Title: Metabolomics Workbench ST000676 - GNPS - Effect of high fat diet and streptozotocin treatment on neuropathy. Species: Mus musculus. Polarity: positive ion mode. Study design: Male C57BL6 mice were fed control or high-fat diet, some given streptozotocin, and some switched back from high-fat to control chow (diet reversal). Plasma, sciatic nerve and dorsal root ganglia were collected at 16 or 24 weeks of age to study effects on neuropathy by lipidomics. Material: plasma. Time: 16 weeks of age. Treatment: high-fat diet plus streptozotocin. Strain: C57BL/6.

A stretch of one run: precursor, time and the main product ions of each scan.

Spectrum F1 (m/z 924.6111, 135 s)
[924.615, 29.2], [570.230, 3.7], [554.259, 2.7], [548.350, 4.0], [547.357, 5.9], [546.354, 32.0], [531.270, 5.1], [394.351, 100.0], [377.323, 58.1], [195.122, 21.9]

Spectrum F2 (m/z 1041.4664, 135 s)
[1041.463, 69.7], [553.255, 100.0], [547.355, 2.5], [546.345, 5.4], [511.355, 6.8], [510.354, 8.4]

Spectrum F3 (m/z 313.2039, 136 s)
[295.194, 100.0], [205.084, 8.6], [149.023, 25.0], [91.056, 15.7]

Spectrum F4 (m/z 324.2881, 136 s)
[324.290, 100.0], [307.258, 6.6], [307.221, 4.5], [289.260, 11.8], [289.246, 9.5], [289.172, 6.8], [279.161, 12.6], [191.177, 26.5], [149.025, 14.1], [97.065, 4.4]

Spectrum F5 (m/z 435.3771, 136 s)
[435.378, 100.0], [418.313, 3.0], [379.105, 1.4], [377.260, 1.4], [377.192, 1.6], [347.292, 1.6], [323.030, 1.6], [229.006, 3.7], [80.950, 1.7], [59.063, 16.2]

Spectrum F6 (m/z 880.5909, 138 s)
[880.592, 39.1], [820.565, 100.0], [819.551, 9.0], [624.346, 15.0], [623.344, 10.4], [548.353, 11.3], [548.298, 22.1], [547.354, 16.5], [546.349, 26.2], [531.277, 37.7]

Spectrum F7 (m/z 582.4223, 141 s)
[582.424, 13.5], [524.370, 100.0], [506.361, 9.6], [184.073, 11.5], [104.108, 2.7]

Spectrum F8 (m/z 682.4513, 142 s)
[682.454, 20.3], [664.273, 2.6], [622.338, 100.0], [562.319, 7.2], [554.832, 5.5], [554.336, 51.6], [546.358, 2.8], [543.348, 5.5], [506.288, 3.7], [104.107, 6.2]

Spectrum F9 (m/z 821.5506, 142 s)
[821.562, 100.0], [737.438, 4.7], [682.450, 3.3], [572.379, 3.2], [556.259, 3.5], [554.329, 16.1], [547.359, 8.2], [546.353, 39.6], [524.365, 6.6], [487.278, 7.9]

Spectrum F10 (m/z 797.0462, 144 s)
[797.039, 14.3], [547.356, 8.6], [546.352, 100.0], [525.374, 6.8], [524.370, 69.8], [506.362, 3.1], [487.278, 13.1], [184.072, 3.6]

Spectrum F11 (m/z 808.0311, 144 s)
[808.033, 27.1], [547.354, 11.1], [546.353, 100.0], [488.283, 2.1], [487.279, 17.6]

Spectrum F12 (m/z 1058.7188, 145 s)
[1058.720, 74.6], [1048.742, 18.8], [1047.735, 100.0], [546.352, 11.1], [525.376, 2.5], [524.369, 20.4]

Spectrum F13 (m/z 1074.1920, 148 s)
[1074.196, 100.0], [1071.723, 0.9], [1070.733, 2.5], [1069.708, 1.1], [551.392, 1.1], [550.384, 2.2], [547.355, 1.3], [546.352, 2.3], [525.373, 1.3], [524.374, 4.0]

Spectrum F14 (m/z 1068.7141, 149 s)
[1068.708, 100.0], [1067.213, 4.6], [1066.710, 1.5], [1047.739, 2.1], [547.359, 1.5], [546.350, 11.6], [545.408, 2.1], [524.369, 4.9], [487.279, 1.0], [104.107, 0.7]

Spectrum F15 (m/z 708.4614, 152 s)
[650.434, 55.2], [649.343, 100.0], [648.356, 21.4], [593.512, 21.5], [588.325, 8.8], [567.336, 14.6], [532.301, 8.2], [525.359, 72.8], [328.232, 14.3], [184.073, 16.0]

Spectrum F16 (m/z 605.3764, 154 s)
[561.266, 6.6], [547.348, 3.6], [544.210, 5.2], [544.191, 10.2], [532.291, 4.4], [327.226, 100.0], [321.205, 6.3], [301.142, 51.2], [104.112, 4.2], [74.097, 4.2]

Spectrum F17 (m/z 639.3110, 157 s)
[639.311, 100.0], [622.311, 4.3], [583.249, 40.5], [582.246, 9.4], [527.184, 10.1], [526.183, 4.3], [471.124, 1.4], [395.094, 1.7], [394.089, 1.7], [338.029, 1.6]

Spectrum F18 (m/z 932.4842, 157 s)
[932.484, 16.6], [654.331, 50.4], [637.305, 100.0], [581.243, 11.1]

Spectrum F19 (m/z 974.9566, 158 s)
[974.960, 84.2], [966.444, 4.6], [660.291, 10.5], [659.287, 66.7], [655.330, 4.6], [654.331, 23.7], [639.311, 4.8], [638.308, 17.7], [637.305, 100.0], [581.242, 10.0]

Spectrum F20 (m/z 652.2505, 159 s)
[650.332, 2.1], [645.329, 2.8], [635.292, 100.0], [635.238, 2.8], [592.483, 3.3], [579.242, 3.3], [579.219, 2.3], [579.195, 3.0], [185.091, 2.2], [184.072, 48.2]

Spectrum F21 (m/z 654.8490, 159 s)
[638.310, 100.0], [637.306, 64.6], [582.247, 31.0], [581.243, 35.7], [526.185, 8.5], [525.181, 11.7], [469.118, 2.4], [393.086, 4.2], [337.024, 4.2]

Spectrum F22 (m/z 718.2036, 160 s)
[660.276, 3.0], [659.289, 17.5], [658.234, 2.0], [616.176, 100.0]

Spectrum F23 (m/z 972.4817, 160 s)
[972.481, 32.4], [655.337, 7.0], [654.332, 48.9], [638.312, 24.5], [637.305, 100.0], [582.244, 3.0], [581.242, 15.1], [525.174, 2.2]

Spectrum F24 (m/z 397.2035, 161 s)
[397.202, 100.0], [315.226, 7.6], [263.128, 23.1], [207.106, 2.2], [199.109, 2.2], [135.082, 2.9], [133.058, 3.9], [119.085, 38.2], [69.032, 2.1], [67.053, 1.6]

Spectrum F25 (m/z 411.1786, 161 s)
[411.179, 100.0], [394.343, 35.7], [370.239, 26.4], [310.212, 40.2], [309.211, 20.4], [279.157, 7.1], [198.122, 13.4], [197.124, 13.4], [196.131, 17.0], [133.062, 28.7]

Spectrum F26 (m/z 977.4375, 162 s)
[977.436, 100.0], [660.287, 16.2], [659.286, 98.4]

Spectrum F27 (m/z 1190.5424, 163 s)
[1190.560, 100.0], [554.259, 55.7], [553.255, 57.4]

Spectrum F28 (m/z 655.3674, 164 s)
[638.307, 100.0], [637.305, 5.3], [582.246, 28.8], [581.243, 9.7], [526.185, 9.8], [525.180, 4.3], [393.087, 2.3]

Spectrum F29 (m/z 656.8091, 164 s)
[656.810, 30.5], [654.330, 13.3], [640.316, 40.0], [639.311, 100.0], [637.305, 77.2], [616.177, 12.8], [584.249, 9.6], [583.248, 34.3], [582.247, 10.4], [581.242, 20.1]

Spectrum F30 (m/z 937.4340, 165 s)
[937.438, 100.0], [659.286, 91.1], [301.140, 36.5]

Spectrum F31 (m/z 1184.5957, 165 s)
[1184.602, 62.3], [654.332, 8.1], [637.304, 15.8], [548.299, 10.6], [531.273, 100.0], [411.179, 2.7], [397.200, 4.9]

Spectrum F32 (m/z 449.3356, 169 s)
[449.339, 100.0], [413.349, 1.8], [408.275, 0.9], [393.224, 0.9], [369.888, 1.3], [348.236, 4.8], [339.176, 1.7], [171.149, 3.0], [102.122, 0.9], [59.062, 37.4]

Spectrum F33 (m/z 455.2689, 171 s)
[455.267, 92.0], [414.276, 8.0], [414.257, 4.8], [395.252, 22.0], [339.215, 3.1], [321.210, 100.0], [305.192, 5.6], [59.064, 2.1]

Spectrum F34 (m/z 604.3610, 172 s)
[604.361, 100.0], [587.389, 7.2], [544.286, 5.4], [531.274, 9.3], [531.255, 12.1], [441.323, 4.1], [441.302, 4.1], [326.277, 34.9], [325.271, 29.8], [74.098, 11.4]

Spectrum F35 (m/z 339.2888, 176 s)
[339.290, 100.0], [321.205, 12.5], [256.966, 21.9], [256.953, 5.5], [227.090, 4.2], [219.017, 6.2], [158.997, 11.9], [102.127, 7.0], [98.980, 9.0], [59.063, 17.7]

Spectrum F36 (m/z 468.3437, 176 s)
[468.344, 100.0], [451.352, 3.0], [450.333, 13.2], [425.302, 14.6], [327.338, 1.7], [327.321, 2.6], [294.319, 1.4], [283.178, 1.8], [155.007, 1.5], [62.062, 1.4]

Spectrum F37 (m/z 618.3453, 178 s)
[616.390, 2.1], [616.237, 2.4], [559.169, 21.0], [556.196, 3.1], [545.280, 2.1], [531.271, 25.4], [411.178, 2.4], [119.087, 4.6], [88.113, 100.0], [88.075, 4.3]

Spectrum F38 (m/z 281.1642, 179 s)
[281.165, 35.2], [239.150, 3.0], [207.091, 19.0], [206.089, 10.1], [205.084, 4.0], [151.028, 100.0], [150.026, 87.7], [149.022, 63.9], [122.031, 5.5], [121.029, 2.7]

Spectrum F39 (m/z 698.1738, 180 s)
[698.180, 64.2], [656.167, 13.0], [638.313, 3.0], [638.158, 100.0], [594.172, 15.9], [521.140, 12.1]

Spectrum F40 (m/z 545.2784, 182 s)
[545.277, 53.2], [435.169, 100.0], [379.106, 9.1], [229.002, 27.6], [183.041, 13.1], [165.030, 3.1]

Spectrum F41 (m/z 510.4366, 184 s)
[510.430, 100.0], [493.428, 9.2], [493.406, 35.8], [492.342, 13.8], [469.316, 4.1], [299.302, 5.7], [283.177, 6.9], [184.073, 16.1], [133.087, 8.9], [89.061, 4.0]

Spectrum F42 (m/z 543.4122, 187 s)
[543.414, 100.0], [499.184, 0.9], [483.252, 1.9], [483.216, 2.5], [483.187, 0.6], [437.186, 1.8], [301.129, 3.4], [59.064, 17.2]

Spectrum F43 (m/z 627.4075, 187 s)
[627.413, 100.0], [616.168, 2.7], [610.416, 2.2], [610.393, 2.7], [440.825, 1.8], [348.990, 2.9], [301.140, 5.8], [240.911, 5.7], [219.174, 91.6]

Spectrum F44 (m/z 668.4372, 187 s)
[668.442, 100.0], [651.332, 6.0], [632.183, 18.1], [544.816, 1.8], [390.306, 4.6], [389.337, 1.5], [369.352, 3.7], [138.060, 1.8], [88.111, 2.2], [59.062, 11.2]

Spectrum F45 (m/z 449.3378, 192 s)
[449.335, 33.9], [408.331, 2.1], [389.265, 25.4], [367.280, 100.0], [315.229, 4.9], [307.249, 4.2], [104.992, 7.8], [59.061, 17.0]

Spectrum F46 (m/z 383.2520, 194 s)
[383.251, 55.3], [341.234, 3.8], [324.224, 2.4], [323.225, 100.0], [301.141, 6.0]

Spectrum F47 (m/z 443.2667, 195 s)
[443.262, 100.0], [383.247, 35.0], [341.229, 2.3], [324.230, 2.8], [323.225, 78.6], [309.208, 63.9]

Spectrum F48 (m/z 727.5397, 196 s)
[727.535, 15.8], [667.517, 100.0], [607.493, 4.1], [443.265, 23.5], [383.248, 5.9], [323.225, 3.4], [309.209, 10.3]

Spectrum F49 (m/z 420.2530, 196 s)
[420.252, 9.2], [403.265, 2.1], [385.302, 4.1], [379.229, 20.1], [356.216, 2.4], [338.202, 100.0], [336.191, 7.6], [325.050, 2.1], [177.113, 2.9]

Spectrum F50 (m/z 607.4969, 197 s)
[607.495, 58.0], [431.396, 4.9], [431.381, 3.1], [329.243, 58.4], [323.225, 64.8], [301.139, 100.0], [300.179, 3.0], [165.092, 4.1]

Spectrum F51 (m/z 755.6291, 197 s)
[755.632, 100.0], [695.500, 9.6], [675.532, 3.0], [471.266, 5.2], [411.246, 52.6], [367.292, 2.6], [329.245, 17.2], [219.173, 21.9], [184.076, 2.8], [59.062, 6.7]

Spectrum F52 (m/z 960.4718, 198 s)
[960.479, 22.2], [898.565, 2.5], [676.246, 3.0], [676.213, 6.1], [675.241, 4.0], [618.183, 16.1], [617.181, 18.8], [616.395, 2.3], [616.341, 2.9], [616.176, 100.0]

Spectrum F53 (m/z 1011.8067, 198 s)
[1011.812, 100.0], [951.827, 1.5], [951.716, 2.3], [951.678, 2.2], [951.619, 2.6], [727.600, 1.3], [727.547, 10.1], [667.513, 60.0], [653.499, 1.8], [309.206, 2.2]

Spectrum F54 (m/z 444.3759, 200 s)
[444.379, 100.0], [427.381, 24.8], [384.255, 34.2], [324.256, 6.4], [324.230, 69.7], [323.228, 22.5], [310.213, 45.3], [309.211, 17.2], [185.117, 15.4], [59.063, 34.3]

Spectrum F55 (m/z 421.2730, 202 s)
[421.273, 100.0], [380.232, 5.3], [338.963, 5.0], [338.207, 7.5], [326.071, 4.9], [295.173, 4.6], [169.024, 49.6], [143.157, 4.8], [113.000, 13.0], [59.063, 8.5]

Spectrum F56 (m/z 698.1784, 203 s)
[698.177, 48.1], [681.277, 2.5], [656.167, 9.8], [638.313, 11.3], [638.154, 100.0], [594.169, 15.4], [521.145, 10.7]

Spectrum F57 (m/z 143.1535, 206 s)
[143.154, 100.0], [102.093, 10.4], [101.109, 8.2], [97.065, 0.6], [84.083, 5.5], [71.062, 0.7], [60.083, 0.9], [60.047, 3.4], [59.062, 15.6], [55.056, 0.7]

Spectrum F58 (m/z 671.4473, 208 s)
[671.449, 24.5], [393.297, 100.0], [301.142, 11.1]

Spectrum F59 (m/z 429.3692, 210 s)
[429.366, 100.0], [109.103, 2.2], [88.115, 2.7], [59.062, 57.3]

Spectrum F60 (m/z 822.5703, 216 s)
[822.572, 100.0], [646.543, 1.9], [629.520, 7.2], [432.237, 1.9], [389.269, 30.2], [371.260, 29.1], [353.248, 20.1], [335.239, 2.1], [325.252, 2.1], [271.211, 1.4]
